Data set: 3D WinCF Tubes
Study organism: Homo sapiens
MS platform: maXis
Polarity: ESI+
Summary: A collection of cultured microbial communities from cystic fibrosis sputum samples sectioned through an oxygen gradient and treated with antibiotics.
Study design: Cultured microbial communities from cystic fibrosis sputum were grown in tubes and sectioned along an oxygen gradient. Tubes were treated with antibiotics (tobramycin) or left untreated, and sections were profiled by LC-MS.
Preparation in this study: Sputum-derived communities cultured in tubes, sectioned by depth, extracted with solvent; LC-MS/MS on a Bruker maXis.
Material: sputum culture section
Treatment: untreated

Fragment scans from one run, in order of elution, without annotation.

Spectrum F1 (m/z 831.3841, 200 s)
m/z	Intensität
204.084	1.00
168.063	0.22
366.142	0.22
569.224	0.15
254.152	0.13
126.053	0.12
318.059	0.12
138.055	0.12
405.112	0.11
323.098	0.11
116.070	0.11
464.064	0.11
556.147	0.11
221.120	0.10

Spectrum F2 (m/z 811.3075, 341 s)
m/z	Intensität
425.134	1.00
426.141	0.31
427.132	0.15
274.045	0.15
553.168	0.11
389.932	0.11
452.869	0.11
541.070	0.11
399.104	0.11
409.171	0.11
425.253	0.11
408.965	0.11
626.023	0.11
426.044	0.11

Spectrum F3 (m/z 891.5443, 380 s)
m/z	Intensität
452.275	1.00
440.273	0.70
462.257	0.46
311.257	0.38
453.284	0.33
419.214	0.27
451.116	0.22
391.223	0.18
441.281	0.18
98.983	0.17
116.049	0.15
600.360	0.15
731.173	0.15
747.372	0.14

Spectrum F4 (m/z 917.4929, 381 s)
m/z	Intensität
856.436	1.00
462.259	0.85
102.056	0.39
475.264	0.39
229.116	0.35
151.009	0.34
457.254	0.32
701.756	0.31
300.008	0.30
337.180	0.29
482.315	0.27
509.241	0.27
875.616	0.26
815.448	0.26

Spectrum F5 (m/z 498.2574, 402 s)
m/z	Intensität
184.072	1.00
437.208	0.31
167.976	0.28
185.071	0.19
212.072	0.16
235.149	0.14
184.106	0.13
438.213	0.12
104.102	0.11
383.296	0.11
387.147	0.11
103.053	0.10
314.271	0.10
478.329	0.10

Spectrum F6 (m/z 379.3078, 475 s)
m/z	Intensität
379.309	1.00
149.109	0.16
125.002	0.14
113.013	0.14
338.200	0.12
195.094	0.11
182.078	0.11
377.318	0.11
135.002	0.11
265.278	0.11
177.123	0.10
262.246	0.10
275.139	0.10
365.873	0.10

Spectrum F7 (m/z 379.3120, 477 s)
m/z	Intensität
379.309	1.00
89.076	0.13
101.068	0.10
233.084	0.09
197.104	0.08
334.350	0.08
363.171	0.07
162.944	0.07
125.000	0.07
204.999	0.07
210.122	0.07
253.978	0.07
147.114	0.06
225.072	0.06

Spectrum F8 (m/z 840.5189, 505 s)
m/z	Intensität
184.071	1.00
782.567	0.45
579.526	0.40
783.562	0.30
577.526	0.26
786.599	0.24
577.567	0.19
168.061	0.18
124.997	0.18
147.980	0.17
284.117	0.17
333.206	0.17
86.094	0.17
137.147	0.16

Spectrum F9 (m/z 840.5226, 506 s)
m/z	Intensität
184.070	1.00
782.563	0.52
783.572	0.41
724.488	0.34
580.536	0.29
577.516	0.29
780.559	0.26
837.681	0.23
578.503	0.22
778.600	0.19
190.129	0.16
599.498	0.16
532.362	0.16
261.227	0.15

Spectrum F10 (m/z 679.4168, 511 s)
m/z	Intensität
679.417	1.00
184.071	0.15
351.298	0.14
115.079	0.11
376.269	0.10
447.332	0.10
461.840	0.10
552.234	0.10
184.098	0.10
176.063	0.10
354.274	0.10
402.240	0.10
546.318	0.10
566.442	0.09

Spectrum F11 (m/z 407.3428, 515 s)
m/z	Intensität
407.343	1.00
184.072	0.41
264.269	0.20
182.087	0.13
201.161	0.12
131.084	0.12
209.098	0.11
228.043	0.10
405.342	0.10
196.101	0.10
156.182	0.10
341.333	0.09
104.934	0.08
242.197	0.08

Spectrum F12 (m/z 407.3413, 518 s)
m/z	Intensität
407.342	1.00
184.071	0.27
405.328	0.11
182.081	0.11
196.092	0.10
265.277	0.09
268.099	0.09
174.986	0.09
124.996	0.09
170.975	0.08
264.271	0.07
183.086	0.07
195.125	0.07
251.047	0.07

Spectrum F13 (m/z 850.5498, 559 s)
m/z	Intensität
184.073	1.00
185.073	0.41
146.978	0.21
782.573	0.17
662.629	0.14
668.588	0.14
794.596	0.12
205.085	0.11
339.291	0.10
783.559	0.10
577.537	0.10
788.527	0.09
784.556	0.09
848.678	0.09

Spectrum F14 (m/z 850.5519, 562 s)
m/z	Intensität
184.072	1.00
783.569	0.33
782.563	0.31
184.101	0.26
577.501	0.23
792.590	0.22
146.979	0.19
794.603	0.18
671.594	0.17
605.546	0.17
86.096	0.16
760.582	0.16
509.004	0.16
723.583	0.15

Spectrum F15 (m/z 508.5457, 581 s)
m/z	Intensität
508.549	1.00
285.299	0.34
89.060	0.19
133.086	0.19
394.335	0.18
278.875	0.17
284.308	0.17
286.322	0.17
294.273	0.16
334.315	0.15
239.148	0.15
85.096	0.15
86.092	0.15
391.195	0.15

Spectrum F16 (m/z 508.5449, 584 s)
m/z	Intensität
508.551	1.00
282.311	0.18
441.244	0.17
296.301	0.16
451.471	0.15
254.287	0.15
151.968	0.14
284.292	0.14
139.098	0.13
340.114	0.12
257.265	0.12
299.299	0.12
98.983	0.12
506.558	0.12

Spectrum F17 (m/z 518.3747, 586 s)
m/z	Intensität
361.190	1.00
362.190	0.43
305.129	0.28
417.255	0.27
146.074	0.17
516.350	0.16
264.269	0.15
147.114	0.14
287.273	0.14
137.061	0.13
247.048	0.13
174.091	0.13
189.045	0.12
225.057	0.12

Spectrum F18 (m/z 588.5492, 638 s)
m/z	Intensität
588.545	1.00
139.084	0.21
586.498	0.21
545.364	0.17
153.048	0.12
83.083	0.11
153.087	0.11
310.258	0.11
448.413	0.11
586.437	0.11
427.111	0.10
409.339	0.10
570.949	0.10
585.493	0.10

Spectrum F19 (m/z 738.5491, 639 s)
m/z	Intensität
738.551	1.00
184.071	0.31
164.008	0.11
734.562	0.10
146.974	0.10
599.496	0.10
470.364	0.09
184.103	0.09
495.444	0.09
734.145	0.08
683.487	0.08
247.238	0.08
609.504	0.08
145.999	0.07

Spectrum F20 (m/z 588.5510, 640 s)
m/z	Intensität
588.548	1.00
137.068	0.18
472.340	0.18
96.085	0.18
148.034	0.17
327.265	0.16
245.226	0.15
354.342	0.15
489.762	0.14
155.027	0.13
545.361	0.13
460.846	0.13
509.565	0.13
585.499	0.12

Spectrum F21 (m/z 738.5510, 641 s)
m/z	Intensität
738.550	1.00
184.072	0.33
120.964	0.09
402.018	0.08
164.008	0.07
575.497	0.07
501.023	0.06
202.958	0.06
187.080	0.06
230.133	0.06
402.122	0.06
495.481	0.06
185.072	0.05
680.513	0.05

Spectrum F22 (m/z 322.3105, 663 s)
m/z	Intensität
322.311	1.00
110.058	0.25
268.152	0.19
109.080	0.17
108.058	0.15
97.051	0.15
284.165	0.15
120.080	0.14
126.087	0.14
139.148	0.14
265.149	0.14
278.255	0.14
279.141	0.14
177.083	0.12

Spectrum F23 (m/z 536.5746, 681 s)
m/z	Intensität
536.574	1.00
282.278	0.15
284.295	0.13
285.295	0.06
282.316	0.04
240.267	0.04
271.311	0.03
283.285	0.03
176.068	0.03
281.295	0.03
299.304	0.03
294.797	0.02
105.013	0.02
283.330	0.02

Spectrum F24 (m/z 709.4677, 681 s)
m/z	Intensität
641.482	1.00
642.487	0.41
385.242	0.19
105.070	0.16
643.483	0.16
707.483	0.15
705.473	0.15
370.882	0.14
706.437	0.14
707.439	0.13
446.845	0.12
522.038	0.12
332.811	0.11
386.254	0.11

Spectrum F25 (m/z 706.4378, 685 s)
m/z	Intensität
641.483	1.00
706.436	0.41
642.495	0.27
667.499	0.21
339.287	0.15
643.486	0.15
605.538	0.15
668.505	0.13
554.912	0.12
109.096	0.12
167.982	0.12
185.983	0.12
575.554	0.12
124.086	0.12

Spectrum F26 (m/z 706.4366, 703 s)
m/z	Intensität
641.484	1.00
706.444	0.22
642.488	0.21
410.419	0.18
322.353	0.17
402.747	0.14
466.234	0.14
641.015	0.13
104.009	0.13
254.058	0.13
291.215	0.13
387.194	0.13
591.524	0.13
342.017	0.12

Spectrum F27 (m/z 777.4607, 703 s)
m/z	Intensität
641.484	1.00
643.484	0.33
642.483	0.28
193.156	0.20
331.149	0.18
706.439	0.17
773.642	0.17
164.012	0.17
183.177	0.17
225.072	0.16
217.928	0.15
399.193	0.14
422.099	0.14
714.447	0.14

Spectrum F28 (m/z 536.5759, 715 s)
m/z	Intensität
536.575	1.00
233.023	0.12
284.293	0.10
264.268	0.07
492.561	0.07
518.612	0.06
229.234	0.06
282.275	0.06
454.755	0.06
283.321	0.06
299.305	0.06
319.803	0.06
281.289	0.06
190.017	0.06

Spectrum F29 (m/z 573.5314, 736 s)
m/z	Intensität
573.528	1.00
147.017	0.19
197.076	0.14
176.069	0.12
570.614	0.12
571.585	0.12
218.003	0.11
369.149	0.11
337.096	0.10
150.062	0.09
273.256	0.09
296.927	0.09
312.826	0.09
322.307	0.09

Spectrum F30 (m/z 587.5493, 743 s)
m/z	Intensität
587.553	1.00
585.538	0.32
585.614	0.19
176.065	0.17
223.958	0.14
547.504	0.14
322.171	0.13
147.010	0.13
212.979	0.13
90.972	0.13
123.113	0.12
268.262	0.12
418.326	0.12
326.998	0.11
